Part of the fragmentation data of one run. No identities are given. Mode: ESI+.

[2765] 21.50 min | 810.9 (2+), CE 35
mz: [666.1,680.1,681.1,722.7,727.7,736.4,737.0,737.6,787.8,788.6,793.6,994.5,1065.5,1066.6,1164.7,1165.6,1221.6,1222.6]
y: [25,100,19,25,9,94,68,32,12,16,12,8,13,9,31,18,13,9]

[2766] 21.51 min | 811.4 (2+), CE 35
mz: [665.9,666.5,680.1,681.1,722.6,727.5,736.6,737.6,788.2,793.3,794.2,994.5,1065.6,1066.6,1164.6,1165.6,1221.6,1222.7]
y: [11,6,54,11,14,4,100,19,17,6,5,4,9,5,20,12,9,4]

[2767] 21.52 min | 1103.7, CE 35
mz: [339.3,485.4,486.3,607.2,632.5,647.3,648.3,665.3,666.4,667.4,834.5,892.4,893.4,1043.5,1044.5,1045.6,1083.6,1084.7]
y: [6,16,9,9,8,26,12,100,43,7,6,10,6,35,22,8,20,18]

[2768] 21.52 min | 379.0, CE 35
mz: [310.0,311.1,312.0]
y: [100,14,26]

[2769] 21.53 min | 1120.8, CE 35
mz: [537.4,584.8,647.5,665.4,666.4,852.4,860.0,892.5,893.4,982.6,1043.4,1044.6,1045.7,1051.5,1072.7,1084.5,1101.7,1102.6]
y: [6,4,12,39,33,4,11,7,11,4,4,59,7,4,5,33,16,100]

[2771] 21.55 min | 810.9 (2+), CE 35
mz: [665.9,666.6,680.1,681.1,722.7,727.7,736.7,737.5,787.9,788.6,793.5,994.5,1065.5,1164.6,1165.6,1166.6,1221.6,1222.7]
y: [8,8,54,10,17,4,100,14,8,12,8,7,6,15,9,4,8,5]

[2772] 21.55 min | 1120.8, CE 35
mz: [570.5,647.4,648.5,665.4,666.4,777.2,874.2,875.3,893.2,972.0,1043.6,1044.6,1045.5,1065.1,1084.6,1093.7,1102.0,1102.6]
y: [9,10,6,48,31,6,8,6,15,6,7,40,8,10,25,7,63,100]

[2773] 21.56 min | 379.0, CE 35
mz: [309.9,311.0,312.1]
y: [100,14,30]

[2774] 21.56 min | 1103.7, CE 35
mz: [339.3,485.3,486.3,607.4,632.5,647.4,648.4,665.4,666.3,667.3,891.8,892.5,893.4,1043.4,1044.5,1045.6,1083.6,1084.8]
y: [8,10,10,13,8,19,6,100,39,6,7,14,7,29,20,7,21,10]

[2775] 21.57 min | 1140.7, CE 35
mz: [914.6,916.7,1010.5,1011.4,1053.5,1055.0,1056.6,1081.7,1082.7,1083.7,1084.6,1095.0,1111.7,1112.5,1121.7,1122.7,1123.7,1124.9]
y: [4,2,6,2,3,2,2,100,69,17,7,2,2,2,35,26,13,3]

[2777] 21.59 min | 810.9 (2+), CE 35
mz: [666.1,679.9,680.5,681.5,722.7,727.8,736.4,737.1,787.9,788.7,793.6,994.5,1065.6,1164.5,1165.6,1166.6,1221.6,1222.7]
y: [25,60,52,7,25,11,92,100,19,16,9,10,14,35,16,7,16,8]

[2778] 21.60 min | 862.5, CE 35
mz: [376.4,378.3,390.4,391.4,408.4,409.4,570.5,571.5,714.5,716.5,717.5,718.5,832.5]
y: [2,1,3,1,18,5,5,1,3,100,35,7,1]

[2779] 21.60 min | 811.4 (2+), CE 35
mz: [665.9,666.7,680.1,681.1,722.4,723.2,727.7,736.6,737.6,788.2,789.2,793.2,1065.5,1066.5,1164.6,1165.6,1221.6,1222.6]
y: [7,11,55,10,10,9,5,100,22,17,5,7,7,5,15,15,7,5]

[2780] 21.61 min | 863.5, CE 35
mz: [376.4,378.4,390.5,391.5,392.4,408.3,409.4,410.6,570.4,571.6,716.5,717.5,718.5,719.4]
y: [1,2,3,1,1,18,5,1,4,2,100,40,11,1]

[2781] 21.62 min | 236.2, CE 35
mz: [86.0,87.1,192.2]
y: [100,6,1]

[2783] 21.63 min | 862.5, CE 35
mz: [376.4,378.4,390.4,391.5,392.5,406.3,408.4,409.5,570.4,571.4,714.5,716.5,717.5,718.5,846.6]
y: [2,1,3,1,1,1,18,6,5,2,3,100,38,9,1]

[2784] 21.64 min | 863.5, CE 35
mz: [376.3,378.4,390.4,392.4,408.4,409.4,570.5,571.4,716.5,717.5,718.5,719.5]
y: [1,1,3,1,20,6,3,1,100,45,10,2]

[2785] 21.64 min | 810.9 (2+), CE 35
mz: [456.3,666.1,679.8,680.5,722.6,727.5,736.6,737.6,788.3,792.9,793.6,1065.5,1066.6,1164.6,1165.6,1166.5,1221.6,1222.6]
y: [5,17,37,33,12,7,100,19,21,4,9,8,5,17,11,4,7,4]

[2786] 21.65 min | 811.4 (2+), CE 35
mz: [665.9,666.6,680.1,681.2,722.7,727.7,736.4,737.1,738.2,788.1,793.6,994.5,1065.5,1164.6,1165.6,1166.6,1221.6,1222.7]
y: [11,16,89,18,25,10,100,98,10,27,9,7,12,29,19,7,14,7]

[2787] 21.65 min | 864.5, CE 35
mz: [376.3,378.3,390.4,391.5,392.4,408.4,409.4,570.5,571.5,716.5,717.5,718.5,719.5]
y: [1,2,3,1,1,19,6,4,2,100,40,11,2]

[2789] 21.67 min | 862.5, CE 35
mz: [376.4,378.4,390.5,392.5,408.4,409.4,570.4,571.5,714.5,716.5,717.5,718.5]
y: [2,1,3,1,21,5,5,2,1,100,42,8]

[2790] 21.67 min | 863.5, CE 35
mz: [376.3,378.3,390.4,391.4,392.4,408.4,409.5,570.4,571.6,716.5,717.5,718.5,719.5]
y: [2,2,3,1,2,19,5,5,2,100,46,14,2]

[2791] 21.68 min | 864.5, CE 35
mz: [376.4,378.5,390.4,391.3,392.4,408.4,409.5,570.5,571.5,716.5,717.5,718.5,719.6]
y: [3,2,3,1,1,19,6,4,1,100,41,11,2]

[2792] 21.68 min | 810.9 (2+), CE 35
mz: [666.1,679.9,680.6,722.7,723.5,727.6,736.4,737.2,787.8,788.6,793.7,1065.5,1066.5,1164.6,1165.6,1166.6,1221.6,1222.7]
y: [22,56,50,27,7,8,100,91,16,14,8,13,7,26,17,7,11,11]

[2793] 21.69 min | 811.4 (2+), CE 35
mz: [666.1,680.2,681.0,682.1,722.6,723.7,727.7,736.7,737.6,788.2,793.2,994.6,1065.5,1066.5,1164.6,1165.6,1221.7,1222.8]
y: [14,53,10,4,17,4,6,100,21,12,10,5,8,6,18,9,10,4]

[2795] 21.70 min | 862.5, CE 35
mz: [376.4,378.5,390.4,392.3,408.4,409.3,570.5,571.6,716.4,717.5,718.6,846.5]
y: [1,2,3,2,21,6,5,2,100,37,9,1]

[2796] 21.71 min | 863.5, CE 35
mz: [376.4,378.4,390.5,391.6,392.4,408.4,409.4,570.5,571.5,716.5,717.5,718.5,719.5,846.5]
y: [2,2,3,1,1,19,6,4,2,100,38,10,2,1]

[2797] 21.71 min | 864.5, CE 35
mz: [376.3,378.3,390.4,392.4,408.4,409.4,570.4,571.5,716.5,717.5,718.5,719.5]
y: [2,2,3,2,19,5,4,2,100,42,12,2]

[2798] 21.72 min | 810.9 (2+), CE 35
mz: [666.1,679.9,680.6,722.5,723.3,727.8,736.6,737.6,788.2,789.1,793.2,994.5,1065.6,1066.6,1164.6,1165.6,1221.7,1222.7]
y: [19,37,32,9,10,4,100,17,16,6,6,4,11,6,22,10,10,4]

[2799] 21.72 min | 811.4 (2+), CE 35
mz: [665.9,666.8,680.1,680.9,722.7,727.8,736.6,737.5,787.9,788.6,793.1,794.1,1065.6,1066.4,1164.6,1165.7,1221.6,1222.5]
y: [11,11,69,11,17,5,100,31,9,10,13,4,7,5,20,10,9,6]

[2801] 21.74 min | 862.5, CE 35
mz: [376.5,378.4,390.4,392.4,408.4,409.4,570.4,571.5,716.5,717.5,718.5,846.5]
y: [2,1,3,2,20,6,4,2,100,45,8,1]

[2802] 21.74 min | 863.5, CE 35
mz: [376.4,378.5,390.4,391.6,392.5,408.4,409.5,570.4,571.4,716.6,717.6,718.5,719.5]
y: [2,1,3,2,1,21,6,6,1,100,42,9,1]

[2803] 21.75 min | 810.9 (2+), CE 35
mz: [666.1,680.1,680.9,722.7,727.7,736.7,737.6,788.0,788.7,789.6,793.1,794.0,994.5,1065.5,1164.6,1165.6,1221.6,1222.6]
y: [14,65,10,16,4,100,16,11,8,5,8,6,5,8,25,11,8,6]

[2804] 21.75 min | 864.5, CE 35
mz: [376.3,377.3,378.4,390.4,391.4,392.4,408.4,409.4,570.5,571.5,716.5,717.5,718.6,719.6,846.6]
y: [2,1,2,3,2,1,21,6,4,2,100,39,10,2,1]

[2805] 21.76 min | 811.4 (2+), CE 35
mz: [665.9,666.7,680.1,681.1,722.6,728.0,736.7,737.6,788.2,789.1,793.3,994.6,1065.5,1066.7,1164.6,1165.6,1221.6,1222.6]
y: [10,11,49,10,15,7,100,24,18,4,7,5,9,5,20,13,6,4]

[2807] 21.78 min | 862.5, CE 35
mz: [376.3,390.4,391.2,392.4,408.4,409.4,570.5,571.5,716.5,717.5,718.5]
y: [2,3,1,2,19,5,5,2,100,41,11]

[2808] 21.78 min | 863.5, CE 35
mz: [376.3,378.4,390.4,391.3,392.4,408.4,409.3,570.4,571.5,716.5,717.5,718.5,719.4]
y: [2,1,3,1,1,16,5,4,1,100,39,10,2]

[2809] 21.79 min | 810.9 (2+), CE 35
mz: [665.9,666.6,680.1,681.1,722.3,723.2,736.7,737.6,788.1,789.0,793.8,1065.6,1066.6,1164.6,1165.7,1166.8,1221.7,1222.7]
y: [8,12,63,12,10,9,100,17,16,4,8,12,6,16,14,4,10,6]

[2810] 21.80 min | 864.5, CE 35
mz: [376.4,378.4,390.5,391.4,392.5,408.4,409.4,410.6,570.6,571.5,716.5,717.5,718.5,719.6,832.2]
y: [2,1,4,1,1,18,6,1,5,2,100,42,12,2,1]

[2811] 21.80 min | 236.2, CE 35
mz: [86.1,87.1,192.1]
y: [100,6,1]

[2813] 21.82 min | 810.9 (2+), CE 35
mz: [666.1,679.9,680.6,722.5,723.1,727.6,736.4,737.1,788.1,789.2,793.6,994.5,1065.6,1164.6,1165.6,1166.7,1221.6,1222.6]
y: [29,60,60,20,12,9,100,97,31,9,14,9,18,31,18,8,15,9]

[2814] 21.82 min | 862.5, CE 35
mz: [376.4,378.4,390.4,391.3,392.4,408.4,409.4,570.5,571.5,714.3,716.5,717.5,718.5,832.6,844.2,846.2]
y: [2,3,4,2,2,20,6,4,2,2,100,46,10,1,1,2]

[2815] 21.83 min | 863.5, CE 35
mz: [376.4,378.6,390.4,391.5,392.5,408.4,409.5,570.5,571.5,716.5,717.5,718.5,719.4,846.5]
y: [3,2,3,1,2,21,7,4,1,100,41,9,2,1]

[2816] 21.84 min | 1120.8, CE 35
mz: [647.4,648.5,651.5,665.3,666.4,667.4,892.7,893.7,894.7,1010.5,1043.7,1044.5,1045.5,1084.7,1085.7,1093.6,1101.6,1102.5]
y: [9,9,5,22,40,9,5,10,7,8,15,32,5,21,5,5,32,100]

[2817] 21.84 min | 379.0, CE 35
mz: [310.0,311.0,312.0]
y: [100,14,28]

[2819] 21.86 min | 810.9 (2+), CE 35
mz: [666.1,679.9,680.6,722.7,736.6,737.6,787.9,788.7,792.8,793.7,994.4,1065.5,1066.5,1164.6,1165.6,1166.7,1221.6,1222.7]
y: [14,35,32,16,100,20,8,13,4,7,4,7,6,16,11,5,9,6]

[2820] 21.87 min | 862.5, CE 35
mz: [376.4,377.4,378.4,390.5,392.5,406.5,408.4,409.4,410.5,570.5,571.3,684.7,716.5,717.5,718.6,744.5,832.3]
y: [1,3,1,5,2,1,21,6,1,5,1,2,100,43,10,2,1]

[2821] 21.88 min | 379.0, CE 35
mz: [310.1,311.0,312.0]
y: [100,13,29]

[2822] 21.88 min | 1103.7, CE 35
mz: [391.3,485.3,486.4,607.4,632.2,647.3,648.4,665.4,666.4,667.5,891.5,892.4,893.4,1043.4,1044.5,1045.5,1083.7,1084.7]
y: [6,11,5,10,6,21,9,100,39,5,6,16,5,37,14,9,24,9]

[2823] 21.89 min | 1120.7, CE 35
mz: [647.4,648.3,665.3,666.4,859.6,893.4,894.2,980.4,1037.7,1044.5,1045.7,1084.0,1084.8,1085.8,1088.5,1094.7,1101.5,1102.6]
y: [12,8,45,46,6,19,10,7,23,36,8,9,17,8,18,7,30,100]

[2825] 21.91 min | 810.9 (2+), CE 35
mz: [665.9,666.6,680.1,681.2,722.4,723.2,727.8,736.6,737.6,788.1,789.1,793.7,1065.4,1066.6,1164.6,1165.5,1221.7,1222.6]
y: [10,10,72,11,9,9,5,100,20,14,6,6,8,5,21,10,8,5]

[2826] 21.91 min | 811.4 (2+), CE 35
mz: [666.1,667.2,680.1,681.1,722.6,727.7,736.7,737.6,788.3,793.3,794.1,994.6,1065.6,1066.7,1164.6,1165.6,1221.7,1222.6]
y: [16,5,61,11,16,6,100,25,21,8,4,4,8,5,17,11,9,7]

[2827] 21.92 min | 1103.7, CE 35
mz: [339.4,485.5,486.4,607.5,632.4,647.3,665.3,666.4,667.4,834.4,859.4,892.5,970.7,1043.5,1044.6,1045.5,1083.6,1084.7]
y: [9,11,15,11,7,21,100,34,6,7,5,18,5,27,28,6,22,12]

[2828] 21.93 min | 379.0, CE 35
mz: [310.0,311.1,312.1]
y: [100,15,26]

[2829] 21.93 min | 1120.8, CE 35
mz: [452.5,665.3,666.5,667.4,834.7,880.5,881.5,892.9,893.7,964.5,971.3,1023.1,1024.4,1044.2,1084.6,1085.7,1102.3,1103.5]
y: [4,46,50,4,4,11,6,11,13,3,4,5,5,29,20,6,100,7]

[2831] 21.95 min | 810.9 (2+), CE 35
mz: [665.8,666.4,671.6,680.1,681.1,722.6,727.9,736.7,737.6,788.2,789.0,793.3,794.2,1065.6,1164.6,1165.6,1221.6,1222.6]
y: [9,10,4,66,14,19,6,100,31,15,4,13,5,8,16,13,10,8]

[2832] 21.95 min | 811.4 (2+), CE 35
mz: [665.9,666.5,679.9,680.6,722.8,727.7,728.6,736.4,737.1,738.0,787.9,788.7,793.3,1065.5,1164.6,1165.6,1221.6,1222.6]
y: [14,21,59,58,35,8,8,98,100,10,23,20,15,17,34,20,16,10]

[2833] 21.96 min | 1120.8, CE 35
mz: [570.3,571.0,597.4,665.4,666.3,667.2,759.5,892.2,893.5,1010.4,1044.5,1045.3,1084.7,1085.7,1093.9,1101.8,1102.6,1103.5]
y: [6,7,4,42,49,5,4,10,8,4,57,6,16,7,4,50,100,15]

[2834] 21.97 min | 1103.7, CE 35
mz: [339.3,485.3,486.3,607.4,647.4,648.5,665.3,666.4,667.5,834.3,859.4,892.5,893.5,1043.4,1044.5,1045.6,1083.6,1084.6]
y: [8,15,12,8,24,10,100,34,12,6,6,9,8,31,23,13,27,10]

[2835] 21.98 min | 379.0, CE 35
mz: [310.0,311.1,312.1]
y: [100,12,27]

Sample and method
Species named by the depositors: Solanum melongena
Acquired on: LTQ-FT (Thermo Fisher Scientific)
This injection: cultivar: Senryounigou; tissue: flesh of fruit; organism: Solanum melongena
Data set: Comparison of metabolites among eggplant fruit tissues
